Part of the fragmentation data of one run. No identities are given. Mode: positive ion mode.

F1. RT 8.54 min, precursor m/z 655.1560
175.043=49|207.065=999|208.068=89|329.067=244|330.073=50|353.067=62|395.075=175|431.091=123|432.119=45|449.102=40

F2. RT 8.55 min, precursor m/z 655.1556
207.066=999|208.066=145|329.067=504|330.067=66|353.069=100|395.076=251|431.094=143|449.115=67|637.150=88|655.153=50

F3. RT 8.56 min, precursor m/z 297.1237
65.040=48|83.049=999|93.033=76|101.072=50|112.050=52|121.030=122|139.037=96|181.049=174|182.049=71|199.064=139

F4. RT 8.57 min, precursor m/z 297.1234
83.048=999|84.055=52|93.034=97|101.061=58|111.045=101|121.033=151|139.038=194|181.050=83|199.059=184|201.053=56

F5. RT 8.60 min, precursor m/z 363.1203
79.055=110|83.048=382|119.086=71|121.066=83|125.058=63|163.072=55|167.070=999|168.073=168|169.087=215|191.070=98

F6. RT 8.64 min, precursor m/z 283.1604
83.048=999|93.069=65|105.035=69|105.069=59|107.082=60|123.042=67|145.099=101|159.119=124|165.054=59|201.169=67

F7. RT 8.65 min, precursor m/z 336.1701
83.049=999|84.054=41|146.094=49|148.068=32|174.088=49|190.123=100|192.103=102|208.065=33|220.094=83|236.125=34

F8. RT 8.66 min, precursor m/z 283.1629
83.049=999|84.054=122|105.033=119|107.086=132|121.067=63|123.045=118|145.100=77|159.117=120|165.052=63|201.162=130

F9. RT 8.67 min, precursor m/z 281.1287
83.048=999|84.055=49|95.048=60|105.034=220|123.045=195|137.059=107|159.115=52|165.059=71|183.066=62|201.166=43

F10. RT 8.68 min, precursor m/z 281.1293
83.049=999|84.053=48|95.048=105|105.033=306|123.044=249|124.047=32|137.062=82|159.118=40|165.056=107|183.063=55

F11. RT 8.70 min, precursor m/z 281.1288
77.038=34|83.049=999|84.053=46|95.049=95|105.034=351|106.035=32|123.044=249|137.059=108|165.055=98|183.064=55

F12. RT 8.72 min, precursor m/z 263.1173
83.049=999|85.068=58|107.088=39|123.046=157|125.060=42|132.091=36|135.079=53|149.096=108|165.052=71|201.104=44

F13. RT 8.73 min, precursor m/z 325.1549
91.053=137|105.069=108|119.086=451|135.080=98|145.064=125|147.079=292|163.077=436|191.070=999|192.074=126|209.082=583

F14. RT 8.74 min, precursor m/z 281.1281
83.049=999|84.052=55|85.064=46|95.049=78|105.034=323|123.044=277|137.059=128|153.090=55|165.054=150|183.066=83

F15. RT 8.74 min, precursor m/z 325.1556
83.049=151|91.054=117|119.084=433|135.078=127|145.063=130|147.082=279|163.076=457|191.070=999|192.076=106|209.080=447

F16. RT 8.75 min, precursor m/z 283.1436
83.049=999|84.052=85|85.064=368|105.034=203|123.044=252|135.080=97|137.062=87|153.092=201|165.054=135|183.069=97

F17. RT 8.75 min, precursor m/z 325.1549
83.049=171|91.053=93|119.086=377|135.080=88|145.066=126|147.080=366|163.075=367|191.070=999|192.074=119|209.082=550

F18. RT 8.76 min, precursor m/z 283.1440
83.049=999|84.052=143|85.064=612|95.049=92|97.064=89|105.034=115|123.044=271|153.091=373|165.054=93|183.066=158

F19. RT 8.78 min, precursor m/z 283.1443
83.049=999|84.052=100|85.064=406|95.049=120|97.065=84|105.034=67|123.044=274|153.092=294|165.054=112|183.064=254

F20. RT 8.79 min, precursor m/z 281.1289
83.049=999|84.053=49|85.065=114|95.049=93|105.032=39|123.044=308|137.060=39|153.091=106|165.054=104|183.065=275

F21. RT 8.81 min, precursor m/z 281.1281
83.049=999|84.053=40|85.065=102|95.049=112|123.044=317|124.046=31|125.022=31|153.090=84|165.055=101|183.066=278

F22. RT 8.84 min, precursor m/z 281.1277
79.054=31|83.049=999|84.053=51|85.064=114|95.049=100|123.044=333|153.091=91|165.054=122|183.065=328|184.070=34

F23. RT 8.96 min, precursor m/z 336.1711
83.050=677|150.092=92|188.107=87|190.122=279|192.102=999|193.104=133|220.095=111|236.128=90|238.109=739|239.122=74

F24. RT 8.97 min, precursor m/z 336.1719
83.049=583|150.090=76|190.123=322|192.102=999|193.107=85|216.100=78|220.100=106|236.125=82|238.108=684|239.113=117

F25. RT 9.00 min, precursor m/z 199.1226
77.038=178|79.054=999|81.071=517|83.049=795|93.071=454|95.088=134|97.065=406|107.085=442|125.061=282|135.117=190

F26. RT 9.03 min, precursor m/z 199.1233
79.053=999|81.070=839|83.049=643|93.070=495|95.086=267|97.064=414|107.047=292|107.086=535|125.062=330|135.118=313

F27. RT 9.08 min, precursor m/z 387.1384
83.049=999|84.050=201|119.086=470|135.078=229|137.101=149|147.078=253|163.073=505|191.069=599|209.082=899|247.129=222

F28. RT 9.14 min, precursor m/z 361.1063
67.057=60|79.056=67|83.049=157|93.072=91|119.083=78|121.065=92|125.064=66|149.061=101|167.071=999|168.073=92

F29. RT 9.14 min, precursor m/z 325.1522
79.055=83|83.049=999|84.054=65|93.071=45|121.062=102|125.062=41|149.061=49|149.094=51|167.070=210|245.118=47

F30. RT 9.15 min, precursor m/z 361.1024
79.054=93|83.049=217|93.072=54|121.064=71|125.063=116|149.057=87|167.070=999|168.075=110|169.085=55|191.076=61

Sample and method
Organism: Eremophila pterocarpa
Instrument: micrOTOF-Q II
Material: leaf extract
Phylogenetic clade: h10
Setting: eremean
Title: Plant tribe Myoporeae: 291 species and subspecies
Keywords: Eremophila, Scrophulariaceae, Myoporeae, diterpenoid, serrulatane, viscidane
